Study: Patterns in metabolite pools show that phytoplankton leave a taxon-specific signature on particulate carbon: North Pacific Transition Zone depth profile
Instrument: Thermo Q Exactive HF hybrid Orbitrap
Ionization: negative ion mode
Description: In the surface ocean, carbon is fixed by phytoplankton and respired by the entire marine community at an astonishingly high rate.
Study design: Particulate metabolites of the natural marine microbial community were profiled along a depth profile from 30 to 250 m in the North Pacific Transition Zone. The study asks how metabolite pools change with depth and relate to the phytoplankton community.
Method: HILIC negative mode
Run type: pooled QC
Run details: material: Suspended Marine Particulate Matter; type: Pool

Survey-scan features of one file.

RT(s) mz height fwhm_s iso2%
1088 114.019 1.4e5 7 -
1088 85.028 8.6e4 10 -
1089 88.003 8.5e4 6 -
1089 125.899 3.1e5 58 -
1093 111.055 1.7e5 23 -
1093 100.039 9.2e4 13 -
1096 116.906 1.3e5 6 -
1098 81.045 3.5e5 4 -
1098 150.067 3.3e5 5 -
1098 82.040 3.3e5 7 -
1098 86.024 3.0e5 5 -
1098 124.051 2.9e5 8 -
1098 97.040 1.7e5 6 -
1098 137.035 1.4e5 11 -
1098 118.903 1.1e5 10 -
1099 311.898 1.6e5 15 -
1099 129.091 1.5e5 14 -
1099 184.007 9.6e4 8 -
1099 104.985 1.4e5 41 -
1100 346.872 2.7e5 15 -
1100 61.005 1.8e5 12 -
1100 156.000 1.0e5 8 -
1100 134.960 9.3e4 7 -
1102 61.010 1.8e5 5 -
1104 118.040 3.3e5 15 -
1104 107.024 3.3e5 5 -
1104 107.043 2.3e5 5 -
1104 110.035 2.2e5 10 -
1104 101.035 1.7e5 45 -
1104 125.035 1.7e5 8 -
1104 81.045 1.7e5 5 -
1105 61.027 3.6e5 22 -
1105 78.918 1.4e5 43 -
1105 194.869 1.2e5 11 -
1106 227.506 1.9e5 36 -
1107 103.988 1.3e5 24 -
1110 117.018 1.1e5 36 -
1111 61.009 1.4e5 6 -
1111 121.040 1.3e5 9 -
1111 137.035 9.9e4 9 -
